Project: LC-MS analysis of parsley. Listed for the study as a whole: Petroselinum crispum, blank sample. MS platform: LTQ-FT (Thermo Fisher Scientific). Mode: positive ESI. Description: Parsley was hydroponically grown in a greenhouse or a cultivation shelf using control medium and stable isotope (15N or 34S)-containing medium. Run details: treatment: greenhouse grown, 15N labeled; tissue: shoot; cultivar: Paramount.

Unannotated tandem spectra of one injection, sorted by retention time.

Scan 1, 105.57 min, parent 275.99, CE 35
Ion m/z    intensity
=====================
228.04     100
174.02     56
199.85     47
170.02     46
258.02     41
198.05     18
210.09     15
216.01     14
234.85     13
217.15     13
217.90     12
245.87     11
240.05     8
203.97     8
261.13     6
181.93     6
178.89     5
219.78     5
156.14     4
230.03     4
145.00     3
199.02     3

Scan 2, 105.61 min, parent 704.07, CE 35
Ion m/z    intensity
=====================
455.82     100
618.11     59
673.72     53

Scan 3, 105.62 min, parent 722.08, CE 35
Ion m/z    intensity
=====================
577.42     100
662.84     77
699.04     77
701.78     53
602.02     35
573.09     29
654.03     20
603.92     15
589.90     14

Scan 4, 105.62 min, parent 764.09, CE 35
Ion m/z    intensity
=====================
704.05     100
673.79     11
659.80     7
572.93     5
553.95     3
685.85     2

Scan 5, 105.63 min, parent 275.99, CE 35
Ion m/z    intensity
=====================
197.81     100
169.96     90
228.04     63
185.89     38
216.18     28
199.90     27
199.10     25

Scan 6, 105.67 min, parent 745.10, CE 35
Ion m/z    intensity
=====================
704.02     100

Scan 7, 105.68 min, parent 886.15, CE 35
Ion m/z    intensity
=====================
485.96     100
612.47     75
704.21     72
764.18     68
799.92     67
384.03     42
703.58     38
734.04     33
572.20     31
842.13     30
754.15     26
868.16     26

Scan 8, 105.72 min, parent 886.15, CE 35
Ion m/z    intensity
=====================
704.02     100
800.16     50
842.20     35
486.07     28
506.02     27
618.06     12
832.16     11
425.89     11
571.91     10
754.04     8
673.98     8
341.93     6
449.98     6
467.99     6
656.04     5
705.02     5
553.88     5
384.17     5
736.05     5
587.78     5
721.50     4
710.25     4

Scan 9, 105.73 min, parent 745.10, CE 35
Ion m/z    intensity
=====================
704.03     100
721.69     10
720.86     7
656.23     2
673.80     2

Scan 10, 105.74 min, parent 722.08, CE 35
Ion m/z    intensity
=====================
610.22     100
596.06     88
676.04     71
681.01     64
541.69     58
679.04     56
655.95     46
477.44     30
660.86     22
575.95     16
379.99     15
638.93     14
367.46     12

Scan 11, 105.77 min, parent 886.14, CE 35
Ion m/z    intensity
=====================
703.98     100
842.05     53
800.19     48
506.08     33
486.03     21
832.15     19
618.01     14
571.89     14
384.12     13
754.09     11
342.03     11
426.03     9
710.18     7
766.10     7
450.10     6
705.09     6
410.03     5
667.99     5
553.94     4
867.91     4
438.08     3
572.93     3

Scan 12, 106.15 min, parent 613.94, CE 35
Ion m/z    intensity
=====================
524.27     100
575.00     89
553.75     89
584.52     83
469.33     75
604.35     60
565.15     58
523.56     45
587.50     42
605.21     42
451.62     39
590.48     35
525.31     35
517.14     31
515.52     30
567.33     29
395.02     29
568.71     29
595.87     28
595.22     28
388.96     26
613.79     25

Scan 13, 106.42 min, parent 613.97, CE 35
Ion m/z    intensity
=====================
525.01     100
572.87     82
583.98     64
524.02     63
553.45     38
523.41     30
569.89     26
573.94     24
532.86     19
599.96     16
584.90     15
604.38     15
590.12     14
602.32     14
596.02     14
595.35     14
575.12     14
544.09     13
547.71     13
568.41     12
567.79     12
508.02     12

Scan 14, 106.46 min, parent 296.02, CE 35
Ion m/z    intensity
=====================
278.00     100
259.96     14
173.89     13
183.88     11
203.95     9
199.93     9
219.00     7
236.00     7
201.92     4
237.04     3
154.00     3
185.98     2
169.97     2
212.03     2

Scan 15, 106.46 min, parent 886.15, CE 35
Ion m/z    intensity
=====================
703.92     100
842.13     50
800.21     38
485.97     34
506.10     31
754.17     15
572.22     13
850.06     11
832.15     10
341.88     8
705.06     8
487.31     8
617.43     7
796.12     7
667.97     7
618.10     7
384.11     5
553.92     5
765.91     5
398.05     5
710.16     4
824.04     4

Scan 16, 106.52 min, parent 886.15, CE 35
Ion m/z    intensity
=====================
703.89     100
842.26     86
800.18     48
426.21     43
868.10     38
485.88     30
342.22     29
704.52     28
765.95     27
572.11     26
618.03     26
754.20     23
641.93     21
506.21     18
668.36     17
602.12     17
853.03     16
383.81     15
850.13     15
635.82     15
467.80     14
832.25     14

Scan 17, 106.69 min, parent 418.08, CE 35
Ion m/z    intensity
=====================
253.98     100
322.05     72
291.92     30
279.88     24
199.97     21
235.85     20
295.96     13
173.97     5
371.72     5
304.08     4
400.19     3
408.69     3
387.16     2

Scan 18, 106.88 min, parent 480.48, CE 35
Ion m/z    intensity
=====================
442.30     100
390.47     50
449.93     44
461.02     42
436.81     42
434.36     39
435.06     37
462.21     36
459.00     34
358.05     32
427.14     30
422.02     29
435.84     27
450.82     27
420.87     27
467.03     24
377.90     22
463.11     22
451.84     22
419.93     19
414.45     16
455.17     15
